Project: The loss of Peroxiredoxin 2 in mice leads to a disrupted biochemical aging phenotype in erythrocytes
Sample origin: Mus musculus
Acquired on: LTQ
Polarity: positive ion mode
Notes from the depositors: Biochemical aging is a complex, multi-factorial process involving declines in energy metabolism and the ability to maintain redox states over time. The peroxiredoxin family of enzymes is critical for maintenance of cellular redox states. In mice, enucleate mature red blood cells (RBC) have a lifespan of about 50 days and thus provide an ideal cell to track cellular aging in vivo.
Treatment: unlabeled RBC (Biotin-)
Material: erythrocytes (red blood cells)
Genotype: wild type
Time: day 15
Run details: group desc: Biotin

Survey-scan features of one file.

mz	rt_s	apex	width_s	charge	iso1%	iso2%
642.6	342	1.8e4	2	-	-	-
647.8	342	1.6e4	4	-	-	-
871.5	342	1.5e4	5	-	-	-
480.1	342	1.1e4	3	-	-	-
729.5	342	6.5e4	4	1	53	-
662.4	342	4.8e4	5	-	-	-
809.5	342	4.6e4	5	-	-	-
860.6	342	4.0e4	3	-	-	-
845.5	342	3.6e4	4	-	-	-
508.4	342	3.5e4	2	-	-	-
857.5	342	3.3e4	6	-	-	-
876.3	342	3.0e4	4	-	-	-
622.5	342	2.8e4	3	1	63	-
587.6	342	2.7e4	5	-	-	-
690.4	342	2.2e4	6	-	-	-
778.4	342	1.9e4	6	-	-	-
495.5	342	1.7e4	13	-	-	-
569.4	342	1.6e4	6	-	-	-
925.3	342	1.6e4	3	-	-	-
649.8	342	1.2e4	2	-	-	-
511.3	342	1.2e4	3	-	-	-
453.2	342	6.5e4	2	-	-	-
780.4	342	6.3e4	4	-	-	-
844.5	342	3.9e4	6	-	-	-
841.6	342	3.4e4	4	-	-	-
846.5	342	3.2e4	4	-	-	-
449.3	342	2.5e4	4	-	-	-
907.6	342	1.9e4	2	-	-	-
761.5	342	1.8e4	5	-	-	-
713.9	342	1.6e4	2	-	-	-
705.5	342	1.6e4	4	-	-	-
465.4	342	1.3e4	8	-	-	-
685.5	343	5.4e4	5	-	-	-
408.3	343	4.4e4	2	-	-	-
731.8	343	4.3e4	2	-	-	-
849.5	343	3.0e4	2	-	-	-
629.5	343	2.9e4	3	-	-	-
873.5	343	2.6e4	6	-	-	-
673.8	343	2.1e4	4	-	-	-
228.2	343	2.0e4	7	-	-	-
483.0	343	1.8e4	4	-	-	-
687.5	343	1.6e4	5	-	-	-
568.3	343	1.5e4	9	-	-	-
406.4	343	5.8e4	3	-	-	-
800.5	343	4.1e4	6	1	80	-
393.3	343	2.6e4	6	-	-	-
745.6	343	2.1e4	6	-	-	-
536.2	343	1.9e4	3	-	-	-
358.3	343	1.9e4	6	-	-	-
499.4	343	1.5e4	6	-	-	-
448.2	343	1.3e4	2	-	-	-
674.4	343	1.3e4	4	-	-	-
553.5	344	3.7e4	3	-	-	-
310.4	344	3.6e4	2	-	-	-
339.3	344	2.3e4	2	-	-	-
306.4	344	2.0e4	4	-	-	-
628.4	344	1.3e4	3	-	-	-
904.4	344	1.2e4	5	-	-	-
513.5	344	1.1e4	4	-	-	-
606.3	344	1.0e4	2	-	-	-
554.4	344	2.5e4	2	-	-	-
589.6	344	2.5e4	3	-	-	-
540.3	344	2.4e4	3	-	-	-
624.3	344	1.8e4	3	-	-	-
314.1	344	1.4e4	4	-	-	-
293.3	344	1.4e4	6	-	-	-
250.2	344	1.0e4	7	-	-	-
348.3	344	7.4e3	2	-	-	-
399.1	344	5.3e4	3	-	-	-
400.1	344	2.4e4	2	-	-	-
315.2	344	1.9e4	5	-	-	-
334.3	344	1.5e4	2	-	-	-
586.4	344	1.3e4	6	-	-	-
641.7	344	8.7e3	4	-	-	-
664.2	345	3.2e4	4	-	-	-
398.2	345	2.8e4	2	-	-	-
496.4	345	2.2e4	6	-	-	-
843.5	345	1.8e4	4	-	-	-
403.5	345	1.6e4	4	-	-	-
295.3	345	1.2e4	4	-	-	-
443.3	345	1.2e4	3	-	-	-
235.1	345	1.1e4	11	-	-	-
221.2	345	7.4e3	3	-	-	-
368.2	345	4.3e4	3	-	-	-
452.2	345	2.3e4	4	-	-	-
366.2	345	2.0e4	10	-	-	-
350.3	345	1.8e4	4	-	-	-
528.2	345	1.7e4	13	-	-	-
723.4	345	1.5e4	6	-	-	-
251.2	345	1.5e4	8	-	-	-
231.2	345	1.3e4	8	-	-	-
220.1	345	1.2e4	9	-	-	-
317.3	345	1.0e4	11	-	-	-
196.1	346	2.8e4	14	-	-	-
244.1	346	1.7e4	4	-	-	-
609.7	346	1.2e4	2	-	-	-
851.9	346	9.3e3	3	-	-	-
386.1	346	4.3e4	4	-	-	-
343.4	346	3.1e4	4	-	-	-
364.2	346	2.5e4	4	-	-	-
